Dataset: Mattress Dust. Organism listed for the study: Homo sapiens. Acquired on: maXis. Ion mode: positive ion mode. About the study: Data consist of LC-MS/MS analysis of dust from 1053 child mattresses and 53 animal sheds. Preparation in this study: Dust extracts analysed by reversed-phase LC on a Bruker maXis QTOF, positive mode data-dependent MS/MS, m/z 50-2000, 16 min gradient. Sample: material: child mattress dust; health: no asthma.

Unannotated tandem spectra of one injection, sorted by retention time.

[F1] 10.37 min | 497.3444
131.0676	5
155.1426	6
303.2166	11
325.1972	32
326.2032	8
495.3351	5
497.3439	100

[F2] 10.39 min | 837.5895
133.0851	1
837.5897	100

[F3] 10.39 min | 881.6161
881.6157	100

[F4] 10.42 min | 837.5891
133.0857	1
837.5901	100

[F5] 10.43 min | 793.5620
133.0877	1
793.5630	100

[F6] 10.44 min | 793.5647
184.0740	1
793.5650	100

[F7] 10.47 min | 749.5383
749.2637	1
749.3857	1
749.5386	100

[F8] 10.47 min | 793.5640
184.0719	2
793.5635	100

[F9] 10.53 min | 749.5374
184.0739	4
749.5367	100

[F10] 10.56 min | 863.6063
863.6050	100

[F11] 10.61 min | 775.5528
775.5522	100

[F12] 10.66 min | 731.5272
184.0725	2
731.5272	100

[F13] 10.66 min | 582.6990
133.0861	20
144.0763	10
166.0882	12
177.1102	12
221.1392	8
333.1870	10
377.2106	11
421.2419	8
582.6979	100

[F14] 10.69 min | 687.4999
687.5007	100

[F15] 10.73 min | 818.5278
133.0839	6
144.0746	5
166.0891	10
184.0722	4
254.1390	4
377.2158	4
816.5657	4
818.5245	100

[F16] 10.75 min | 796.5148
133.0863	5
144.0748	5
166.0890	3
177.1128	6
184.0717	2
188.1038	3
210.1161	2
221.1417	3
375.2008	2
377.2136	2
419.2198	2
421.2385	2
794.5401	2
796.5154	100

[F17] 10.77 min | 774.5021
133.0865	4
134.0884	1
144.0764	6
166.0893	4
177.1119	3
184.0714	2
188.1026	4
210.1146	1
221.1372	3
232.1313	1
333.1865	2
358.2648	1
375.2010	1
377.2146	3
421.2424	2
441.3159	1
463.2507	1
485.3351	1
499.3644	1
701.3853	1
772.5259	2
774.5016	100

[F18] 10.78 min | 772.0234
97.1024	12
133.0860	80
144.0765	84
155.0981	14
166.0898	67
175.0957	12
177.1122	100
184.0753	25
188.1028	71
210.1144	26
221.1399	26
232.1280	22
254.1417	28
333.1891	16
375.1942	18
377.2116	40
421.2428	29
457.3081	15
499.3667	12
513.3834	25
745.4102	13
772.0276	14

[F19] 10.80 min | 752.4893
133.0866	3
144.0763	2
166.0895	5
177.1118	4
178.1188	1
184.0753	1
188.1004	1
210.1153	1
221.1399	2
333.1845	1
336.7634	1
377.2153	2
378.2209	1
413.2835	1
419.2210	1
421.2397	2
443.2925	1
471.3249	1
499.3559	1
745.4125	1
750.5055	1
752.4882	100

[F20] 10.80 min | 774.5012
133.0852	3
144.0756	4
166.0882	3
177.1102	5
184.0711	3
188.1039	3
210.1142	2
333.1866	2
774.5017	100

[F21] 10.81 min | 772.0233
133.0850	97
144.0752	44
177.1107	71
184.0725	30
188.1036	33
210.1158	38
221.1375	32
311.2926	100
333.1894	33
377.2155	36
513.3715	29

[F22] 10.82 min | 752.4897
133.0855	3
144.0773	3
166.0886	3
177.1112	4
184.0735	1
188.1024	2
210.1160	1
221.1375	1
239.1521	1
254.1404	1
331.1741	1
333.1894	2
375.1985	1
377.2142	2
419.2218	1
421.2367	2
507.2750	1
745.4272	1
749.5289	2
750.5182	1
752.4895	100

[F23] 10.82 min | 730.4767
133.0860	4
144.0756	3
166.0892	3
177.1119	3
188.1034	1
221.1366	1
232.1300	1
331.1787	1
333.1905	1
341.3403	1
377.2143	2
419.2242	1
421.2393	1
422.2474	1
455.3302	1
463.2480	1
543.3950	1
657.3586	1
728.4940	1
730.4758	100

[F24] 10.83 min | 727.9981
117.0922	19
133.0852	100
144.0762	80
155.0978	25
166.0897	77
177.1122	79
188.1023	80
210.1152	49
221.1364	36
232.1293	23
254.1385	24
265.1655	26
289.1617	16
333.1891	33
341.3424	23
375.1994	17
377.2141	47
419.2308	22
421.2383	51
463.2495	16
469.3506	23
701.3954	20

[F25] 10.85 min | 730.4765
133.0866	3
144.0755	3
166.0903	3
177.1113	3
184.0764	1
188.1021	1
210.1155	1
221.1385	1
254.1394	1
265.1620	1
333.1903	1
334.1931	1
377.2123	2
378.2166	1
421.2414	1
422.2509	1
513.3740	1
683.3854	1
701.3878	1
727.9928	1
728.4867	1
730.4765	100

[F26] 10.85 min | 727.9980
133.0862	69
144.0752	85
155.0973	18
166.0893	100
177.1115	78
188.1029	55
210.1156	21
221.1396	45
254.1413	17
289.1653	16
311.2941	65
312.2992	18
333.1886	43
377.2151	46
378.2176	15
421.2422	32
463.2489	19
471.3229	15
499.3590	14
513.3746	15
529.3761	17
727.9924	22

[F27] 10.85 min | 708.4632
133.0855	2
144.0758	3
166.0885	2
177.1118	3
184.0703	1
188.1022	1
221.1374	1
377.2120	1
378.2179	1
419.2217	1
421.2408	1
455.3255	1
471.3328	1
485.3484	1
499.3581	1
657.3776	1
701.4021	1
705.5110	1
706.4914	1
708.4636	100

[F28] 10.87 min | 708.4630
133.0857	3
144.0766	2
166.0898	2
177.1117	3
188.1008	1
210.1153	1
221.1378	1
243.1201	1
333.1920	1
377.2153	1
378.2171	1
419.2211	1
421.2380	1
427.3035	1
463.2518	1
499.3633	1
529.3788	1
701.3919	1
704.5028	1
705.4998	2
706.4976	1
708.4628	100

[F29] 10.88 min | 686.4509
133.0849	2
144.0766	3
166.0898	2
177.1111	2
188.1030	1
210.1144	1
221.1382	1
232.1297	1
289.1644	1
314.2441	1
333.1920	1
377.2130	2
421.2359	2
441.3101	1
463.2469	1
465.2683	1
471.3315	1
515.3477	1
684.4447	1
686.4498	100

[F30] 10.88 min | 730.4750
133.0865	6
144.0743	6
177.1131	6
188.1037	5
309.2788	4
312.2961	4
421.2362	7
686.4392	7
686.9475	7
728.5040	6
730.4734	100

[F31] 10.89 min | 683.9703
117.0878	12
124.0815	12
133.0856	100
144.0760	73
166.0894	47
177.1115	95
188.1024	23
210.1151	17
221.1365	33
232.1300	17
254.1396	12
265.1623	13
309.1900	13
311.2925	53
312.2973	20
333.1870	37
377.2139	32
421.2398	32
429.2803	12
499.3592	18
515.3563	12
657.3630	13

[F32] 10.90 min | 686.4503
133.0859	2
144.0773	2
166.0890	2
177.1110	2
188.1027	1
333.1895	1
377.2153	1
421.2430	1
686.4508	100

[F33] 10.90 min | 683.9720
117.0900	12
133.0858	100
144.0764	89
166.0903	56
177.1121	75
178.1113	12
188.1026	57
210.1162	22
221.1382	27
232.1273	15
311.2932	41
312.2968	11
331.1741	13
333.1894	23
377.2126	59
385.2576	11
421.2397	45
435.2168	12
471.3284	14
499.3580	21
657.3688	24
683.9677	13

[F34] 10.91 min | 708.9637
133.0851	5
144.0757	3
177.1120	5
333.1851	2
377.2077	2
421.2390	4
705.5064	10
706.5010	4
708.9651	100

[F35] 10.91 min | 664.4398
133.0858	2
144.0768	2
166.0879	2
177.1123	2
188.1026	1
210.1136	1
221.1390	1
287.1476	1
289.1619	1
333.1884	1
377.2116	1
421.2390	1
657.3641	1
661.4745	4
662.4824	1
664.4366	100

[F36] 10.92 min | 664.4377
133.0860	2
144.0763	2
166.0898	2
177.1126	2
188.1015	1
221.1386	1
232.1283	1
333.1875	1
377.2141	1
419.2242	1
421.2430	1
613.3534	1
657.3703	1
661.4754	3
662.4794	1
664.4379	100

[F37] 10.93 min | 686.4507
133.0862	4
144.0755	3
166.0886	2
177.1133	4
188.1028	3
210.1165	1
221.1399	1
331.1711	1
333.1903	2
375.1991	1
377.2191	2
421.2423	3
463.2492	1
686.4507	100

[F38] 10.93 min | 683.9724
125.1298	16
133.0856	100
144.0760	44
166.0891	47
177.1120	46
188.1009	15
232.1310	15
265.1660	16
333.1868	32
375.2012	20
377.2148	38
421.2449	24
465.2658	16
657.3648	20

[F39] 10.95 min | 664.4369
122.0660	1
133.0859	2
144.0766	2
166.0891	3
177.1127	2
188.1021	1
210.1131	1
221.1386	1
333.1865	1
377.2143	1
421.2403	1
657.3663	1
661.4803	2
662.4836	1
664.4367	100

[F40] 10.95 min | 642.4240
133.0854	2
144.0759	2
166.0900	2
177.1107	2
188.1040	1
221.1389	1
333.1877	1
377.2149	1
378.2162	1
421.2400	1
642.4234	100

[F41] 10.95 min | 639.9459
117.0901	13
133.0856	97
144.0760	93
166.0898	76
177.1117	100
188.1020	52
210.1163	20
221.1389	39
232.1283	23
265.1650	13
289.1599	13
311.2946	20
333.1882	50
377.2130	48
419.2260	14
421.2385	34
471.3273	17
513.3770	13
525.2851	13
543.3878	15
613.3415	29

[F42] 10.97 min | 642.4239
133.0860	2
144.0758	2
166.0910	2
177.1133	2
188.1023	1
210.1140	1
221.1381	1
333.1879	1
375.1973	1
377.2135	1
421.2419	1
499.3614	1
515.3497	1
639.3464	1
642.4239	100

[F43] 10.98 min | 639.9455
117.0896	14
133.0855	100
144.0757	77
166.0896	54
177.1107	67
178.1157	13
188.1022	42
210.1149	21
221.1378	28
232.1292	19
254.1424	11
289.1614	16
331.1709	12
333.1864	31
377.2125	54
419.2272	17
421.2417	27
463.2483	12
465.2631	12
513.3776	13
613.3433	18

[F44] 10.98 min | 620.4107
133.0857	3
144.0763	3
166.0890	2
177.1125	2
188.1032	1
221.1374	1
289.1623	1
333.1898	1
377.2126	1
378.2163	1
419.2229	1
421.2371	1
457.3159	1
471.3292	1
569.3134	1
613.3406	1
617.4497	1
618.4611	1
620.4101	100

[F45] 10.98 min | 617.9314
131.0693	4
133.0852	24
144.0763	28
166.0880	21
177.1116	34
188.1011	7
210.1140	9
221.1376	11
232.1299	5
287.1432	4
289.1590	6
331.1714	4
333.1882	17
377.2151	21
378.2234	5
421.2399	10
543.3813	4
569.3143	6
613.3401	9
615.4431	100

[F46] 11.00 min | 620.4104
133.0853	2
144.0756	3
166.0893	2
177.1129	2
188.1026	1
221.1374	1
333.1853	1
377.2130	1
613.3382	1
620.4105	100

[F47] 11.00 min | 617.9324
133.0853	79
144.0764	81
155.0988	15
166.0886	70
177.1112	100
188.1025	42
210.1146	12
221.1363	21
232.1270	11
289.1631	14
314.2466	13
333.1874	37
375.1983	14
377.2142	43
419.2214	15
421.2400	32
485.3443	13
513.3735	16
569.3120	12
613.3376	30
615.4402	68

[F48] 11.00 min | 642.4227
133.0838	3
144.0764	2
166.0892	3
177.1119	4
333.1864	2
642.4217	100

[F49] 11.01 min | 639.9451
133.0844	63
166.0907	59
177.1142	100
221.1361	42
333.1877	45
598.3959	55

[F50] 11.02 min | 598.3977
133.0853	2
144.0759	3
166.0904	2
177.1104	2
188.1011	1
210.1166	1
221.1391	1
289.1628	1
333.1905	1
375.1942	1
377.2145	1
419.2240	1
421.2396	1
422.2482	1
485.3454	1
499.3562	1
525.2873	1
569.3120	1
596.4209	1
598.3973	100

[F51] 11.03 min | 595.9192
117.0908	11
133.0858	100
144.0757	63
166.0890	54
177.1119	71
188.1035	24
199.0907	12
221.1373	24
289.1609	14
333.1852	24
375.2023	17
377.2145	52
378.2157	14
419.2209	15
421.2429	23
422.2415	12
463.2491	12
499.3592	16
507.2738	15
525.2869	11
569.3190	23

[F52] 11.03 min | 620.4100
133.0846	3
144.0753	2
166.0887	2
177.1136	2
188.1000	2
333.1846	3
377.2138	3
613.3450	2
618.4617	2
620.4088	100

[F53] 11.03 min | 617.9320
133.0843	56
144.0771	49
166.0897	54
177.1123	57
188.1001	23
333.1849	42
377.2151	30
421.2386	26
615.4403	100

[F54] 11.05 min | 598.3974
133.0859	3
144.0766	4
166.0892	2
177.1122	3
188.1020	1
289.1606	1
333.1884	1
377.2124	1
378.2102	1
421.2393	2
422.2401	1
435.2241	1
465.2582	1
469.3505	1
499.3554	1
569.3105	1
598.3965	100

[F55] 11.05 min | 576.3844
133.0855	2
144.0755	2
166.0880	2
177.1118	3
188.1024	1
221.1367	1
333.1901	1
334.1892	1
375.1918	1
377.2133	1
421.2400	1
465.2682	1
499.3558	1
513.3744	1
543.3808	1
569.3110	1
570.3163	1
576.3841	100

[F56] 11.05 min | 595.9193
133.0869	100
144.0750	93
166.0888	32
177.1120	86
188.1026	37
210.1169	19
221.1412	22
289.1555	17
333.1872	26
375.1990	30
377.2115	48
391.1909	18
419.2237	24
421.2411	31
427.3089	18
455.3383	19
469.3487	20

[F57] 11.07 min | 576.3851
133.0862	4
134.0873	1
144.0766	3
166.0901	2
177.1125	2
188.1033	1
221.1369	1
289.1618	1
331.1690	1
333.1863	2
375.1994	1
377.2132	2
378.2228	1
419.2297	1
421.2443	1
441.3164	1
499.3591	1
507.2864	1
525.2829	1
569.3117	2
570.3155	1
576.3851	100

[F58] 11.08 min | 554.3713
133.0862	4
144.0771	5
166.0898	3
177.1119	3
188.1015	2
221.1395	1
289.1607	1
333.1880	2
377.2120	2
421.2406	1
471.3240	1
481.2534	1
501.3410	1
516.3647	1
525.2868	1
551.6284	2
552.6288	1
554.3708	100

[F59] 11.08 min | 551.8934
117.0899	13
133.0869	100
144.0764	57
166.0891	58
177.1117	92
188.1051	15
221.1364	20
265.1692	13
289.1615	14
333.1895	28
377.2143	26
421.2406	24
457.3107	15
471.3247	14
483.3657	13
525.2875	32
526.2911	25

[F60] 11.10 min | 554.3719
133.0865	4
144.0764	2
166.0894	2
177.1107	3
188.1036	1
210.1136	1
221.1369	1
309.1878	1
333.1878	1
377.2139	2
421.2400	1
457.3113	1
481.2616	1
513.3720	1
525.2888	1
543.3798	1
551.6345	1
552.6312	1
554.3713	100

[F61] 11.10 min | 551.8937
117.0924	18
133.0860	100
134.0906	16
144.0765	63
166.0900	51
177.1117	78
188.1013	41
221.1351	25
333.1889	27
377.2142	41
419.2240	17
421.2407	27
455.3352	14
457.3153	14
465.2646	18
485.3439	14
513.3901	15
525.2891	44
526.2921	15
529.3715	15

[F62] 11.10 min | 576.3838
133.0856	4
144.0770	6
166.0870	6
177.1118	3
289.1613	4
573.4390	3
576.3839	100

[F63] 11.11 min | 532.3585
133.0859	3
134.0894	1
144.0767	4
166.0896	2
177.1109	3
188.1043	1
333.1880	2
377.2120	3
421.2384	2
443.2982	1
481.2635	1
525.2870	2
529.3870	1
532.3574	100
